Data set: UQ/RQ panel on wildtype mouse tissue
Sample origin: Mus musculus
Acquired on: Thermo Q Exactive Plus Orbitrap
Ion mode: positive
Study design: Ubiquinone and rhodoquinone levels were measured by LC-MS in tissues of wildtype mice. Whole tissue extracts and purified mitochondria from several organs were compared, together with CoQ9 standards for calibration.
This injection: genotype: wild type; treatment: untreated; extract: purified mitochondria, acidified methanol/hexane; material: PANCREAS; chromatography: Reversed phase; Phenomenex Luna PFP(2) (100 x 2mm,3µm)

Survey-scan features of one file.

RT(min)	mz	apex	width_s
9.78	885.535	1.1e5	2
9.79	765.527	8.8e4	3
9.79	764.512	1.5e5	18
9.79	862.536	8.8e4	1
9.79	874.489	2.2e5	11
9.79	651.534	1.2e6	15
9.79	748.601	1.6e5	18
9.80	839.549	5.1e5	15
9.80	916.455	1.1e5	8
9.80	655.564	1.1e5	16
9.80	929.418	9.2e4	1
9.81	890.634	2.5e5	15
9.81	973.436	1.4e5	6
9.81	945.445	1.1e5	4
9.81	940.463	1.3e5	8
9.81	653.542	1.8e5	13
9.81	971.441	1.4e5	6
9.81	852.484	1.1e5	9
9.81	876.544	9.8e4	1
9.82	913.455	2.0e5	8
9.82	968.495	1.8e5	5
9.82	814.651	1.4e5	5
9.82	966.493	1.4e5	4
9.82	885.551	1.0e5	1
9.82	836.216	8.6e4	13
9.82	994.518	1.4e5	5
9.82	939.468	1.1e5	12
9.83	813.550	3.1e5	13
9.83	600.509	1.1e5	15
9.84	942.480	2.2e5	12
9.84	850.473	9.5e4	10
9.84	927.436	9.2e4	7
9.84	879.508	9.2e4	11
9.84	790.565	1.1e6	4
9.85	926.434	1.5e5	8
9.85	891.639	1.2e5	13
9.85	890.466	5.5e5	11
9.86	891.470	3.0e5	11
9.86	878.506	1.6e5	11
9.87	941.481	3.3e5	13
9.94	790.544	1.2e6	30
9.96	902.569	1.0e5	14
9.99	748.586	8.7e4	1
10.01	946.577	2.2e5	3
10.01	918.545	1.2e5	3
10.01	920.561	1.1e5	3
10.02	878.591	1.8e5	3
10.02	805.554	1.6e5	5
10.02	902.495	1.5e5	2
10.02	884.534	8.7e4	5
10.02	852.573	8.6e4	3
10.02	903.476	1.3e5	1
10.02	907.511	1.3e5	2
10.03	858.524	1.5e6	5
10.03	810.599	1.2e6	5
10.03	880.499	5.0e5	3
10.03	804.550	3.1e5	5
10.03	931.526	2.6e5	3
10.03	785.589	2.4e5	5
10.03	834.506	2.0e5	2
10.03	862.546	1.9e5	7
10.03	850.553	9.9e4	3
10.03	909.544	8.2e5	5
10.03	756.551	3.7e5	5
10.03	813.535	2.7e5	5
10.03	835.510	9.4e4	3
10.04	861.536	9.6e4	21
10.05	828.553	8.5e4	4
10.05	826.570	2.4e5	2
10.05	764.606	1.7e5	1
10.05	798.535	1.3e5	2
10.06	800.545	1.2e5	2
10.06	820.513	8.6e4	2
10.07	874.496	2.4e5	5
10.07	925.515	1.3e5	5
10.10	814.654	9.6e4	9
10.12	764.608	1.9e5	5
10.17	764.629	1.9e5	1
10.17	814.674	1.2e5	4
10.29	814.671	1.2e5	62
10.29	740.523	1.3e5	42
10.30	748.585	1.2e5	53
10.45	890.446	1.1e5	6
10.50	890.465	1.2e5	2
10.53	790.565	9.3e5	1
10.58	790.543	9.6e5	4
10.65	790.543	9.1e5	2
10.66	790.565	9.1e5	3
10.84	790.544	9.5e5	9
10.92	890.445	1.4e5	29
10.96	813.532	1.5e5	1
10.98	943.484	1.2e5	9
11.01	892.457	2.0e5	10
11.01	944.484	9.0e4	11
11.01	894.462	1.3e5	10
11.15	748.601	9.6e4	2
11.21	748.586	9.9e4	1
11.36	748.600	1.1e5	10
